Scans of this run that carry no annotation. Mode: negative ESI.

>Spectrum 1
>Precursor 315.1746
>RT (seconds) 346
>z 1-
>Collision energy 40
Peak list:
(315.1761 999)
(303.1119 279)
(215.7978 254)
(132.8867 419)
(130.8890 333)

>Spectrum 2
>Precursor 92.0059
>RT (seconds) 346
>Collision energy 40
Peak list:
(90.2412 839)
(80.1403 999)

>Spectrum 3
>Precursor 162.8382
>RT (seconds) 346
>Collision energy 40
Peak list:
(162.8889 16)
(162.8383 999)

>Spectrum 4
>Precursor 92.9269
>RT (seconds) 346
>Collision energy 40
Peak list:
(92.9269 999)
(52.1370 38)

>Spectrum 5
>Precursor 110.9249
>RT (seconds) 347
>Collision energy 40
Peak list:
(110.9248 999)
(68.9946 63)
(50.9516 62)

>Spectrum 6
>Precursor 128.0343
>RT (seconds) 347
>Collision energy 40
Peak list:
(128.0345 999)
(61.9868 167)

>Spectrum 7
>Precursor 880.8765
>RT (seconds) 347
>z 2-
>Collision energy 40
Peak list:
(882.3906 250)
(880.8779 736)
(873.3271 157)
(872.8754 447)
(872.3594 788)
(871.8844 999)
(863.3698 255)
(862.8625 602)
(785.8409 259)
(785.3475 391)
(784.8383 567)
(737.3371 162)
(736.8325 165)
(736.3218 253)
(727.3250 284)
(636.4142 174)
(214.1553 160)
(155.0450 637)

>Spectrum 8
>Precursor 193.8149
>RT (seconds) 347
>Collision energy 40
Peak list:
(193.8153 41)
(160.8413 999)
(158.8457 99)
(61.9872 59)

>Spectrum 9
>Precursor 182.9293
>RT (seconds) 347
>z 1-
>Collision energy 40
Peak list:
(182.9293 536)
(61.9872 999)

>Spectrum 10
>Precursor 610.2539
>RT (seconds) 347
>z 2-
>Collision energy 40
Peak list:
(610.2494 911)
(602.7369 159)
(602.2468 374)
(601.7568 755)
(601.2501 999)
(592.7521 282)
(592.2461 410)
(495.7269 165)
(495.2245 180)
(303.1004 184)
(211.0341 195)
(173.0558 211)
(155.0452 874)
(149.0337 204)
(131.0445 276)
(114.0185 581)
(113.0345 236)
(96.0082 690)

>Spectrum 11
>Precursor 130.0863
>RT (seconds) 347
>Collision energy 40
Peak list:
(130.0865 999)
(102.9875 255)
(86.9930 76)
(82.8776 71)
(61.9871 137)

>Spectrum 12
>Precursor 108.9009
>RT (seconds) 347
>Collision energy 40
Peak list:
(61.7463 999)

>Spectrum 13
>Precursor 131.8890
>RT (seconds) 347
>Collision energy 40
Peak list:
(131.8889 999)
(115.9194 142)

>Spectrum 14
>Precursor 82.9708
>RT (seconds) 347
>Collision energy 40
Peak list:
(78.0836 999)
(59.9862 948)
(55.9633 997)

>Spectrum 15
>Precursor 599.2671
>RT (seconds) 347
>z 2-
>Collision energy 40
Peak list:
(662.3888 239)
(581.7576 369)
(581.2569 657)
(572.7496 178)
(572.2482 289)
(494.7186 143)
(494.2231 287)
(475.2344 202)
(445.7173 144)
(214.1550 167)
(211.0357 261)
(179.1184 205)
(155.0452 999)
(149.0351 169)
(131.0448 265)
(114.0186 660)
(113.0344 239)
(96.0080 989)

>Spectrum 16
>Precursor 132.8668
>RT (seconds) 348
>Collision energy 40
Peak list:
(132.8658 999)
(107.0350 32)
(92.0239 82)

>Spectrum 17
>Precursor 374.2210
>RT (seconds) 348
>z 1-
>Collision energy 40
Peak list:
(374.2233 999)
(303.0897 606)
(214.6156 407)
(70.7301 215)

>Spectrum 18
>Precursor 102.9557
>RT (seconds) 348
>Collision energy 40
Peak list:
(92.9591 999)
(74.9928 617)

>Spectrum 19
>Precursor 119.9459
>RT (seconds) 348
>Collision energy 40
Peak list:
(92.9587 431)
(76.9640 78)
(74.3246 39)
(61.9873 999)
(50.7326 34)

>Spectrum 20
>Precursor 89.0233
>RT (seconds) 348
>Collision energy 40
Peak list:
(89.0233 999)
(87.0078 18)
(71.0126 27)

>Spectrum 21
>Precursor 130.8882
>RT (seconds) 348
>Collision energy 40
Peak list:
(130.8883 999)
(115.9191 11)
(102.9875 16)
(54.0340 6)

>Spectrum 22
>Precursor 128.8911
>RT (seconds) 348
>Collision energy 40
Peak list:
(128.8913 999)
(102.9877 10)
(61.9874 7)

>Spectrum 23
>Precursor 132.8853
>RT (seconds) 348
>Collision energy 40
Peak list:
(132.8855 999)
(115.9190 18)
(105.0057 13)
(99.9258 17)
(92.0241 32)

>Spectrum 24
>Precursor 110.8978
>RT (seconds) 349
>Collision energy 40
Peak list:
(110.8980 814)
(68.9946 999)

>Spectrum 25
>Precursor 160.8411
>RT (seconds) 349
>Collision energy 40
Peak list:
(160.8414 999)
(132.9803 11)

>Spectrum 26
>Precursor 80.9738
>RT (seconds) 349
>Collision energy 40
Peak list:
(65.3969 995)
(63.9994 999)
(58.7231 874)
(51.3222 968)

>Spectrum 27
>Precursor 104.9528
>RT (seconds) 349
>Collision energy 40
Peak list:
(93.9599 401)
(92.9585 999)
(88.5943 421)

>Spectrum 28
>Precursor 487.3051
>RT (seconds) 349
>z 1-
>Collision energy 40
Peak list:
(487.3052 999)
(451.5503 88)
(384.9756 91)
(303.0764 185)
(58.9051 90)
(50.0083 85)

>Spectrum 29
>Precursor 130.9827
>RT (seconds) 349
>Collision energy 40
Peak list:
(115.9199 548)
(102.9877 999)

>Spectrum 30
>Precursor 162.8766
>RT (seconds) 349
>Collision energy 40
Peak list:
(162.9011 7)
(162.8914 7)
(162.8384 999)
(162.8006 6)

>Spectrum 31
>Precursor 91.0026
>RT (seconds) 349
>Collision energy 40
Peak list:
(79.3572 999)

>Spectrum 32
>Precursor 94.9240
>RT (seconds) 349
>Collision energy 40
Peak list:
(94.9236 999)
(78.9579 664)

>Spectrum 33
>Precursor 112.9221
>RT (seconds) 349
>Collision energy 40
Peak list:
(112.9222 999)
(102.9860 47)
(97.1654 51)
(68.9945 79)
(66.8074 44)

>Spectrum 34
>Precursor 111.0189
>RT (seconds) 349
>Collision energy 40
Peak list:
(111.0186 999)
(83.2931 126)
(63.6873 110)
(63.6799 126)
(61.5794 103)

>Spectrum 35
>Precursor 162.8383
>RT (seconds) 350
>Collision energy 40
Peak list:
(162.9021 8)
(162.8383 999)
(162.7884 10)

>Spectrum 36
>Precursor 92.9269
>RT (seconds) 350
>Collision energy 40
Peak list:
(92.9269 999)
(61.2526 24)
(58.0781 22)

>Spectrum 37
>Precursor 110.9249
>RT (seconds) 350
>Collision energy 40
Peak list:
(110.9249 999)
(68.9944 62)

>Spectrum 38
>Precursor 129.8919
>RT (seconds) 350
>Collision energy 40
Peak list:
(129.8918 999)
(102.9874 125)
(61.9871 91)
(60.0237 40)

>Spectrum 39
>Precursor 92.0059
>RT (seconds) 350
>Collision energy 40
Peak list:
(56.2872 999)

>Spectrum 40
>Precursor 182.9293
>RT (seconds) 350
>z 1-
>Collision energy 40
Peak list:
(182.9294 520)
(61.9873 999)

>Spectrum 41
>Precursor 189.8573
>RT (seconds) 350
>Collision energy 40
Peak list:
(189.8570 125)
(161.8750 137)
(154.9139 31)
(145.8614 136)
(144.8654 34)
(143.8643 999)
(102.9478 48)
(61.9872 161)

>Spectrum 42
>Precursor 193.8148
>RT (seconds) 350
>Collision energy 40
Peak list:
(193.8153 41)
(160.8413 999)
(158.8458 96)
(61.9873 57)

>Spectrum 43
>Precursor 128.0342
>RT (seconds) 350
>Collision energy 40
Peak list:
(128.0343 999)
(61.9872 208)
(50.9600 105)

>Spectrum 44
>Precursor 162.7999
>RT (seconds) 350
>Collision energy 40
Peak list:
(162.9025 7)
(162.8870 13)
(162.8384 999)

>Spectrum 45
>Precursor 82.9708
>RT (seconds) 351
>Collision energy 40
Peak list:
(81.1036 972)
(77.1806 879)
(76.6149 972)
(76.6050 967)
(75.8103 875)
(74.2816 992)
(72.2062 926)
(70.4597 848)
(69.6104 776)
(68.6162 897)
(67.1750 868)
(65.8925 999)
(65.3052 832)
(53.3056 891)
(51.8886 953)
(51.1628 909)
(50.6729 985)

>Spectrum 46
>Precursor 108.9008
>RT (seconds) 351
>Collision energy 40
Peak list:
(108.9004 999)
(84.7380 433)
(67.7544 446)

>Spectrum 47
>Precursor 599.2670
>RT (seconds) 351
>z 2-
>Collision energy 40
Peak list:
(625.8624 243)
(590.2491 309)
(581.2589 468)
(494.2359 284)
(423.6338 252)
(314.8867 220)
(214.1558 283)
(155.0453 999)
(130.7993 243)
(129.3692 228)
(124.5841 239)
(114.0187 690)
(113.0349 260)
(96.0082 925)

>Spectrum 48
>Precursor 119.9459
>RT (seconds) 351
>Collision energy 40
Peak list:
(92.9589 306)
(80.1302 31)
(76.9638 39)
(61.9872 999)

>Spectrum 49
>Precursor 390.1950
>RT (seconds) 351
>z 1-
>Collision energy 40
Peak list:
(390.1952 461)
(217.2573 31)
(155.1079 62)
(80.9641 999)

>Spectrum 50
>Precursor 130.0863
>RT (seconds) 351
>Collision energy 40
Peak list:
(130.0863 999)
(102.9877 317)
(61.9871 133)

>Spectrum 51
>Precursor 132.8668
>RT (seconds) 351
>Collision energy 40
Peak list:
(132.8661 999)
(115.9191 71)
(107.0359 50)
(99.9250 47)
(92.0243 70)

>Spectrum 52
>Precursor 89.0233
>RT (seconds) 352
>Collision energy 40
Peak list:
(89.0233 999)
(87.0072 15)
(71.0124 27)

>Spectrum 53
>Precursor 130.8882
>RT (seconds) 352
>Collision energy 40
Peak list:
(130.8882 999)
(102.9873 12)

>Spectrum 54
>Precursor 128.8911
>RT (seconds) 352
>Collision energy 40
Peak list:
(128.8912 999)
(102.9877 9)
(61.9875 7)

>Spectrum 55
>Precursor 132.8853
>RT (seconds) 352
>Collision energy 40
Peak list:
(132.8856 999)
(115.9186 18)
(107.0347 12)
(99.9245 17)
(92.0244 16)

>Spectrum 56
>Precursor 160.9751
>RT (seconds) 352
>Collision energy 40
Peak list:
(143.8639 620)
(132.9801 999)
(125.8718 529)

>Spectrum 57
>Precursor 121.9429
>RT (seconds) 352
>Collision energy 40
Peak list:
(94.9557 333)
(61.9872 999)
(50.1198 80)

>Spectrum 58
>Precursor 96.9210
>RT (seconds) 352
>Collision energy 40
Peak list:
(96.9208 349)
(79.9552 46)
(78.9580 999)

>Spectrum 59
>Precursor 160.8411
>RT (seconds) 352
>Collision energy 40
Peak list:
(160.8413 999)
(132.9807 10)

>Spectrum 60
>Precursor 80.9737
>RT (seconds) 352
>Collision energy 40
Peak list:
(80.9157 999)
(80.2075 10)
(80.0693 13)

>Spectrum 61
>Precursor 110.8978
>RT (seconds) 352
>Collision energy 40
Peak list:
(110.8978 919)
(68.9946 999)

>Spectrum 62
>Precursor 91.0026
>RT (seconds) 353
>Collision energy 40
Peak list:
(78.2607 999)
(65.5615 946)

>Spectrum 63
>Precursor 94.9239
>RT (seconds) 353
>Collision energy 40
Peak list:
(94.9238 999)
(86.7503 25)
(78.9580 384)

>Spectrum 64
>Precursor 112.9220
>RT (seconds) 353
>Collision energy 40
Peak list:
(112.9221 999)
(72.3871 73)
(68.9943 182)
(63.7221 60)

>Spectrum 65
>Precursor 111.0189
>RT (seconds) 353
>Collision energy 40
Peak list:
(111.0189 999)
(68.9943 193)

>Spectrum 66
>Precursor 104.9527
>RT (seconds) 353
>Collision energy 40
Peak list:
(94.9548 449)
(92.9587 999)
(76.9640 410)

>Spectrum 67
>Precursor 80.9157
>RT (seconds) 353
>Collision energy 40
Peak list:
(80.9157 999)

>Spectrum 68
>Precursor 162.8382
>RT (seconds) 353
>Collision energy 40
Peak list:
(162.9027 8)
(162.8871 12)
(162.8383 999)

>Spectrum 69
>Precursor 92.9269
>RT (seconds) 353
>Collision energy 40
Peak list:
(92.9269 999)

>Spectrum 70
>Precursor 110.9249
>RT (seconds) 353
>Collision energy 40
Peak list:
(110.9250 999)
(68.9944 100)
(68.0693 49)

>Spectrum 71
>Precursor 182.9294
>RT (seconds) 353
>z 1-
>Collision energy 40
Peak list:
(182.9295 555)
(61.9873 999)

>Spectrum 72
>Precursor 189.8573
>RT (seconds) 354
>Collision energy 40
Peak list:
(189.8572 126)
(161.8750 109)
(145.8611 132)
(143.8643 999)
(102.9476 40)
(61.9873 149)

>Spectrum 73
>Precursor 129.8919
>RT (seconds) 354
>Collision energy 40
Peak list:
(129.8917 999)
(102.9879 85)
(88.0392 45)
(61.9871 84)

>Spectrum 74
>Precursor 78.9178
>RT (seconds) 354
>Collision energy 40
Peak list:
(78.9579 109)
(78.9178 999)

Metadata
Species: Homo sapiens
Acquired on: Thermo Q Exactive HF-X Orbitrap
Genotype: non-targeting control shRNA
Strain: SNU-668 Erastin-resistant
Method: negative ion mode
Material: gastric cancer cells
Run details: sample source: NC5
Project: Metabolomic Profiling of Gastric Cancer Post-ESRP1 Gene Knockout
